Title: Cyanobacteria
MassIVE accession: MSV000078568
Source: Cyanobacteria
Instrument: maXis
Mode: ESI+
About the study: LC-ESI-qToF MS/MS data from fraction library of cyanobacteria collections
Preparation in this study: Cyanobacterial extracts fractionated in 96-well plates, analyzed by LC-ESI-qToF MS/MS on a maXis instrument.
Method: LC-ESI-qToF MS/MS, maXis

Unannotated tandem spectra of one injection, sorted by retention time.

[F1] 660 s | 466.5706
464.516 100
226.952 70
463.776 64
242.284 48
269.961 42
129.990 39
463.254 39
206.041 34
430.929 33
132.977 31
265.957 31
362.950 30
427.303 29
401.262 28
463.316 28
464.323 26

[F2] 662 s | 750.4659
709.381 100
710.382 64
711.379 49
712.383 35
747.844 34
746.849 31
226.953 30
158.962 12
495.553 10
748.851 9
583.302 9
713.366 9
498.900 8
432.928 8
343.130 8
572.843 8
520.618 7
421.008 7
494.562 7
477.362 7
709.486 7
679.387 6

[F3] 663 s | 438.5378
371.165 100
301.172 31
226.944 25
252.872 22
302.218 21
431.775 21
295.681 20
319.671 20
214.257 20
234.071 20
428.840 20
284.288 19
373.340 19
215.259 18
312.327 18
379.921 18
269.893 18
324.331 18
335.296 18
158.964 17
298.308 17
346.791 17

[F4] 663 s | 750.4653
709.381 100
710.383 59
711.378 54
712.381 22
747.853 19
226.953 15
494.569 10
746.839 10
748.875 8
693.350 6
362.922 6
695.353 6
320.187 5
713.372 5
147.120 5
708.899 5
387.209 4
476.997 4
635.341 4
302.184 4
253.877 4
495.561 4

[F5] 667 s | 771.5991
226.952 100
566.893 73
498.900 73
430.913 57
634.874 42
158.965 34
362.928 29
216.927 16
769.676 12
702.862 11
519.230 11
473.078 11
633.056 10
495.577 10
769.516 10
494.570 9
488.760 9
546.389 9
369.160 8
712.964 8
108.081 8
536.586 8

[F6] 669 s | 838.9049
226.952 100
702.857 73
566.885 61
634.879 41
430.912 38
498.906 31
770.858 23
158.965 20
771.547 20
362.926 20
567.892 19
703.873 17
294.936 16
648.443 13
294.907 13
757.024 13
836.563 12
434.868 12
298.964 11
160.970 11
430.988 11
167.102 10

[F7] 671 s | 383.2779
342.304 100
344.303 42
315.287 25
343.305 17
316.294 11
345.311 11
203.137 9
317.292 9
217.152 8
245.192 8
261.211 8
259.210 8
231.176 8
88.058 6
243.176 6
161.085 5
189.121 5
315.175 5
219.146 5
275.226 5
191.113 5
360.993 5

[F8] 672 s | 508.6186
506.814 100
371.348 57
441.519 44
227.064 41
307.043 34
439.369 28
395.965 26
370.354 25
307.304 24
140.847 24
488.954 23
505.563 23
508.617 22
438.447 22
144.145 21
319.093 21
273.272 21
344.709 20
470.571 20
239.266 20
441.427 20
253.268 19

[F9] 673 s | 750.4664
709.727 100
711.727 46
710.729 41
712.730 16
713.732 4
694.694 3
693.685 3
748.205 2

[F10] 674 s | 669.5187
227.061 100
363.104 48
431.127 39
567.164 32
159.039 30
667.739 30
667.811 30
501.141 23
667.030 22
147.189 20
640.778 19
135.070 18
649.895 18
299.072 17
667.303 17
537.183 17
631.826 17
153.172 15
367.036 15
648.582 15
665.717 15
243.036 14

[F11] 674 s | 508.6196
506.804 100
492.792 74
372.344 51
361.372 49
89.898 48
143.005 48
235.244 47
505.750 45
494.572 43
212.177 42
227.066 42
397.435 42
421.438 42
470.979 42
397.491 41
495.321 41
243.248 39
387.737 38
486.127 38
169.114 37
439.346 37
302.320 36

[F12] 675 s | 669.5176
227.062 100
363.104 88
431.124 86
159.040 74
499.148 72
667.311 51
635.184 48
666.748 38
667.725 38
667.828 38
667.028 37
662.359 30
312.070 29
433.134 29
600.155 29
157.161 29
666.870 29
253.184 28
321.257 28
500.712 28
501.166 28
231.205 27

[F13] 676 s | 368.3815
301.321 100
256.840 68
90.951 60
252.998 53
271.140 52
296.303 52
92.905 51
304.698 50
176.928 49
263.935 49
253.042 48
178.034 47
264.792 47
301.350 47
321.921 47
188.928 45
303.344 45
235.013 44
263.770 44
271.018 44
326.718 44

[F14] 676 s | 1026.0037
494.807 100
495.809 57
227.059 17
496.814 14
431.120 12
523.841 11
363.101 10
159.037 10
703.206 10
567.169 9
522.849 9
201.048 7
347.763 7
497.816 7
131.052 7
401.113 7
184.982 6
377.454 6
425.261 6
559.506 6
832.683 6
593.100 6

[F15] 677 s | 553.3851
497.519 100
498.522 34
550.891 21
551.619 16
441.427 16
508.785 12
148.879 10
550.833 9
441.508 8
499.526 7
551.543 7
353.072 7
493.790 7
56.989 6
313.336 6
550.556 6
442.433 5
387.313 5
281.178 5
293.305 5
511.553 5
509.796 5

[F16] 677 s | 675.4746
227.062 100
201.048 90
146.188 76
337.081 70
279.349 55
244.067 47
641.250 47
111.094 45
467.424 45
673.780 41
639.678 40
583.598 39
509.340 38
466.753 37
321.024 36
448.127 36
263.249 35
442.182 35
134.044 34
159.042 34
301.350 34
439.344 34

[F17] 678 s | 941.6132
227.063 100
494.806 49
363.100 40
438.718 34
558.493 32
585.531 29
431.117 27
635.182 25
567.162 25
586.539 24
537.490 22
543.468 21
559.492 20
567.519 19
523.848 18
555.497 18
524.861 18
923.969 17
495.816 17
644.575 17
557.477 17
703.200 16

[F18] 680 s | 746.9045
709.725 100
710.728 31
711.722 13
693.683 5
694.689 2

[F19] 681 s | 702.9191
431.122 100
227.061 67
499.143 27
567.159 26
159.041 21
363.100 20
289.240 11
500.146 11
345.328 9
295.081 9
699.824 8
429.148 8
494.811 8
700.078 7
670.300 7
365.104 7
669.789 7
433.126 7
371.366 7
636.174 6
495.808 6
185.217 6

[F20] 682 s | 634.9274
227.060 100
431.123 57
363.103 43
159.039 33
433.119 19
228.063 14
593.889 13
296.189 11
499.139 11
162.122 10
631.732 10
161.046 9
239.209 9
375.375 9
225.045 8
228.086 8
299.111 8
160.048 8
295.008 8
516.118 8
489.109 8
585.571 8

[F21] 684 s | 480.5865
478.765 100
441.506 86
398.919 63
413.416 59
326.865 55
410.173 55
478.736 48
371.341 47
477.576 46
478.392 39
443.514 36
227.058 27

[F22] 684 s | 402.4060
150.160 100
130.051 56
383.857 34
360.282 33
341.377 29
227.062 29
400.431 29
251.003 28
287.258 27
335.376 26

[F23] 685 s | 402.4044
150.164 100
132.147 50
151.178 23
119.140 23
299.253 21
219.204 19
133.151 18
250.890 18
133.053 17

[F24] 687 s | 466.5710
227.060 100
464.743 85
159.043 81
463.493 56
463.526 54
463.169 40
257.082 38
229.067 37
299.067 37
337.885 36
270.078 35
402.130 34
333.356 32
174.180 31
465.000 30
147.070 30
277.308 30
452.547 30
136.048 29
266.086 29
399.396 29
383.000 28

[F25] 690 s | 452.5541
111.098 100
227.060 93
450.521 89
403.388 87
159.040 84
261.153 84
280.155 80
385.364 80
184.979 76
386.366 76
450.458 76
449.672 75
284.694 71
371.343 71
410.000 71
206.864 69
259.142 67
427.719 65
252.997 64
413.866 64
450.971 64
385.417 62

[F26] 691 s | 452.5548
227.058 100
363.049 42
329.298 37
261.145 37
187.165 32
317.075 32
450.960 32
340.253 31
159.040 30
263.159 30
386.373 30
414.194 30
254.265 30
428.337 29
356.706 28
413.493 28
189.070 27
307.316 27
371.345 27
366.295 27
245.044 26
308.227 26

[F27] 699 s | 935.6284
503.486 100
693.626 76
227.060 74
504.490 38
494.804 36
608.552 30
567.173 29
797.158 19
476.479 18
363.100 18
607.549 16
694.645 16
505.480 15
609.562 15
639.566 15
703.180 14
873.744 14
295.094 13
480.481 13
524.518 13
535.488 13
673.738 13

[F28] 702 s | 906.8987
227.006 100
363.013 46
635.023 40
703.025 19
159.000 16
886.776 14
771.041 14
295.010 14
567.024 13
431.012 12
772.032 11
636.015 10
871.032 10
534.377 9
430.322 9
499.026 8
636.098 8
903.779 8
363.074 8
533.535 8
623.591 8
312.379 8

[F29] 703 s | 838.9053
226.950 100
566.885 55
702.863 40
430.909 33
634.875 28
362.924 20
770.847 15
291.192 15
158.962 14
706.633 13
586.451 13
498.900 12
363.919 9
704.864 9
567.890 9
592.392 7
707.630 7
568.888 7
466.520 7
635.885 7
494.567 7
170.794 6

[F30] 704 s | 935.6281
503.364 100
693.454 56
504.367 31
607.401 21
694.456 18
505.370 12
227.006 10
520.365 9
608.399 8
606.426 7
431.016 7
476.368 6
695.454 6
609.402 6
363.013 4
521.375 4
649.457 4
933.800 4
494.679 4
675.442 4
635.025 4
565.381 4

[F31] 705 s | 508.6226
506.684 100
227.003 47
503.790 39
220.049 35
372.253 35
467.067 34
441.261 33
373.715 32
409.233 31
417.337 31
244.004 29
444.457 29
468.294 29
469.423 29
279.264 28
284.357 28
438.356 28
256.317 27
228.285 27
302.251 27
487.942 27
409.314 26

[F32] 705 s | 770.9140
227.005 100
363.010 41
431.015 40
159.001 36
499.019 27
635.024 20
567.023 19
706.805 17
228.004 12
703.039 11
473.191 9
558.619 9
431.408 8
568.067 8
217.124 7
305.074 7
382.165 7
575.639 7
769.036 7
91.008 6
480.658 6
701.577 6

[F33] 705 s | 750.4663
711.544 100
709.550 96
747.015 52
710.553 46
712.550 42
748.029 23
227.009 18
693.499 16
695.510 13
159.001 11
524.936 10
288.788 9
384.945 9
709.700 9
229.005 8
635.048 8
264.044 8
523.729 8
494.678 8
181.094 8
567.049 7
269.293 7

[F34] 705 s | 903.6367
227.005 100
567.032 27
635.026 22
363.014 21
885.764 17
703.031 16
159.003 16
515.377 14
533.341 14
901.840 14
519.346 12
771.030 12
595.398 12
243.997 11
549.414 10
501.037 10
301.255 9
516.335 9
593.432 9
258.120 9
434.025 9
494.682 9

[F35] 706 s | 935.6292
503.486 100
693.624 55
504.490 50
694.626 29
607.545 27
608.555 15
227.061 11
606.574 10
505.493 9
520.498 9
695.626 8
675.608 7
635.183 6
832.939 5
477.487 5
703.183 5
499.139 5
625.565 5
363.105 5
476.486 4
521.495 4
494.805 4

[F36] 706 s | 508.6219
506.809 100
469.563 62
227.055 61
439.368 56
436.809 50
222.151 47
362.911 47
192.197 45
281.310 45
363.700 45
197.174 44
383.169 43
480.347 40
506.775 40
261.246 39
414.974 39
487.458 39
437.450 36
369.317 34
307.042 33
371.333 33
452.214 33

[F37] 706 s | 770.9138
227.060 100
499.145 60
159.039 53
567.154 45
363.099 27
703.205 26
431.122 26
228.065 18
635.178 15
706.970 15
319.026 13
405.103 12
707.112 12
369.041 10
209.079 10
461.305 10
470.154 10
371.355 9
301.266 9
500.138 9
672.723 9
241.269 9

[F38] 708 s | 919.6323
227.060 100
431.121 82
536.493 59
652.179 55
506.519 54
832.949 54
363.118 52
321.014 51
535.533 48
593.555 48
295.076 46
519.476 46
518.471 44
833.948 44
564.544 43
636.596 42
501.481 41
622.558 41
677.628 41
563.535 40
902.996 40
578.573 39

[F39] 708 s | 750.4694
710.723 100
709.719 93
748.210 57
747.202 44
711.723 42
712.726 29
227.064 15
713.727 12
748.822 11
159.041 11
363.103 11
271.214 10
334.152 9
709.996 9
445.077 8
339.199 8
341.373 8
617.801 8
466.743 8
494.803 8
687.795 8
619.326 7

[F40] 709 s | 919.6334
832.947 100
227.062 81
503.486 58
591.542 57
901.982 52
677.620 51
917.989 50
651.590 45
903.002 44
478.499 43
536.498 42
504.490 41
363.103 40
159.041 39
507.525 39
448.451 34
565.518 34
622.569 34
605.048 31
873.998 31
593.560 31
831.925 30

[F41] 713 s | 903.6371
227.061 100
771.223 78
886.984 74
635.185 59
363.103 59
885.979 59
703.195 58
825.939 52
159.042 42
431.123 36
567.160 36
499.145 35
826.937 31
531.497 25
887.977 24
853.941 20
854.934 20
295.077 17
503.490 17
279.162 16
592.541 16
839.244 14

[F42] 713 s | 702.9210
227.061 100
431.123 87
363.101 33
159.044 20
499.140 20
699.822 17
567.168 16
432.122 14
699.326 13
433.127 11
295.078 10
700.812 9
635.160 8
137.965 8
699.745 8
635.212 8
467.785 7
699.937 7
191.238 7
466.750 7
670.286 7
698.802 7

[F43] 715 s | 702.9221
431.121 100
227.060 72
363.101 45
499.142 29
567.161 27
699.331 23
159.042 16
635.174 13
699.832 11
466.761 10
432.127 7
500.151 7
295.079 7
701.140 7
365.104 7
700.333 6
467.763 6
495.791 6
329.392 5
364.096 5
315.365 5
433.137 5

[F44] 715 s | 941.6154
227.062 100
466.759 27
431.120 27
699.605 26
467.759 24
635.184 21
703.212 21
363.105 17
815.925 16
159.044 14
567.154 14
771.213 13
938.010 13
591.548 12
700.620 12
865.935 11
641.591 10
639.606 10
550.889 10
221.796 9
466.438 9
516.728 9

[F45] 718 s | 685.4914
227.061 100
683.756 99
159.043 74
495.437 74
483.302 66
244.061 63
363.099 63
381.097 63
295.075 62
391.424 62
668.416 62
682.716 62
190.993 60
123.038 59
495.841 58
520.833 58
606.186 58
615.676 58
674.668 58
230.219 56
235.040 56
502.726 56

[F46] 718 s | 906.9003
227.060 100
904.001 46
431.121 39
635.182 28
703.208 24
887.974 22
363.101 20
905.003 19
825.922 18
567.160 17
885.976 16
772.238 14
771.220 14
295.086 12
826.931 11
159.043 10
499.143 10
636.187 10
564.542 9
548.558 8
435.879 8
866.410 8

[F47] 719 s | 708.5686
495.507 100
663.775 64
551.598 50
607.683 36
439.412 34
552.595 34
664.779 24
227.060 23
496.508 23
440.425 13
608.683 13
466.767 12
665.788 12
553.601 11
301.319 11
371.343 10
125.163 9
243.048 9
705.096 9
159.038 8
609.712 8
247.781 8

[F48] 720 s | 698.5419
227.061 100
431.124 51
567.165 25
363.098 16
295.081 15
228.068 14
499.144 14
635.179 12
441.465 11
350.857 10
664.734 10
568.168 9
663.777 9
159.065 9
301.367 9
159.042 8
415.466 8
548.616 8
661.267 8
219.027 8
321.028 8
631.787 8

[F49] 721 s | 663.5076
495.506 100
439.416 39
496.508 31
607.681 30
551.593 25
592.784 15
440.417 13
227.063 12
552.602 12
383.330 11
661.796 11
327.230 11
363.103 11
608.691 10
497.510 9
661.760 7
498.507 7
384.336 7
177.198 6
298.090 6
551.432 6
252.991 6

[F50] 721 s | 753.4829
685.765 100
686.774 56
687.773 23
711.728 22
709.721 13
710.728 10
688.776 9
227.062 8
712.724 8
363.120 6
686.314 5
683.715 5
118.942 5
608.801 5
693.705 5
675.227 4
94.117 4
243.054 4
685.887 4
159.039 4
419.449 4
426.000 4

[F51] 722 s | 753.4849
685.768 100
686.769 42
687.774 12
710.722 9
711.720 7
709.734 6
712.724 6
363.099 3
686.685 3
710.780 3
294.318 3
216.091 3
673.706 3
494.450 3
227.054 2
685.605 2
685.865 2
693.681 2
159.035 2
180.959 2
683.777 2
664.764 2

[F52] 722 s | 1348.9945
685.767 100
686.769 59
687.770 20
227.063 3
688.772 3
726.808 2

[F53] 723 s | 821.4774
685.766 100
686.771 40
687.773 13
161.185 10
688.772 8
163.201 7
162.200 6
227.058 6
162.191 4
551.763 4
785.951 4
159.039 4
159.176 4
162.209 4
243.041 4
506.280 4
728.835 4
567.168 4
163.178 4
148.175 3
521.958 3
786.917 3

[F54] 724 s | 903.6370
227.060 100
771.229 60
520.496 60
635.185 55
703.208 55
885.982 51
606.576 40
886.991 35
519.489 34
887.987 34
241.293 33
363.107 32
241.217 31
548.539 26
431.121 24
685.753 23
236.250 22
461.446 21
521.501 21
567.159 21
245.214 20
499.140 19

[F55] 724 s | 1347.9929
685.766 100
686.771 51
687.771 10
688.775 3
363.116 2
703.202 2

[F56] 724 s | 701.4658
227.064 100
431.122 88
699.825 65
499.143 52
363.098 48
699.339 36
159.040 35
686.788 24
295.081 22
698.814 21
669.785 17
655.586 16
291.290 15
411.103 15
419.512 15
699.768 15
433.161 14
195.921 14
140.183 13
226.234 13
429.135 13
577.993 13

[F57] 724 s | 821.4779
685.763 100
686.767 38
687.774 13
227.060 10
161.187 6
363.121 4
160.211 4
391.412 4
488.565 3
157.160 3
552.207 3
685.994 3
159.041 3
162.183 3
526.881 3
162.206 3
502.234 3
685.907 3
225.262 3
337.102 3
461.554 3
621.219 3

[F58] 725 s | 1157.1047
494.803 100
495.808 49
499.140 23
227.064 10
685.764 9
496.814 9
363.097 8
159.044 8
497.780 7
551.591 6
417.411 6
494.881 6
364.115 5
491.528 5
188.889 5
470.345 4
353.262 4
663.785 4
625.170 4
673.277 4
872.113 4
747.864 4

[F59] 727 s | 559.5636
353.071 100
557.697 55
258.315 41
275.258 41
423.214 40
490.293 39
195.228 36
364.347 36
488.510 36
556.843 35
228.059 34
146.185 32
436.091 32
489.390 31
332.012 30
357.348 30
227.057 30
217.023 29
304.332 28
373.372 28
494.242 28
159.043 27

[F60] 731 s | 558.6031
227.056 100
217.030 90
556.120 84
555.833 73
228.074 71
219.015 66
261.051 64
555.613 64
369.968 62
353.069 59
357.314 59
525.598 59
263.239 58
219.036 56
556.817 56
146.185 55
386.423 53
516.747 53
511.664 52
135.074 51
330.998 51
529.503 51

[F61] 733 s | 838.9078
227.061 100
567.167 64
703.203 59
431.122 52
363.101 37
159.040 28
635.181 27
173.161 20
586.736 20
499.142 16
771.225 16
295.078 14
228.065 13
771.846 11
585.730 10
291.337 10
772.213 9
703.819 9
569.167 8
551.772 8
704.200 8
448.102 8

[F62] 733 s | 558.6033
227.060 100
556.105 93
535.045 79
375.394 73
217.025 72
486.488 72
556.834 69
353.066 61
199.194 60
422.121 60
421.074 59
240.160 57
357.310 57
293.352 56
472.294 56
357.354 53
488.347 53
555.724 53
163.021 52
247.251 52
493.679 52
376.000 51

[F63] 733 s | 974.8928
227.061 100
363.102 42
499.141 20
839.240 19
431.120 18
635.187 16
703.202 14
771.210 14
295.083 13
159.040 13
971.153 12
228.064 11
567.155 11
351.319 9
837.286 9
441.511 8
298.148 8
301.360 8
803.215 8
217.019 8
229.190 8
397.436 8
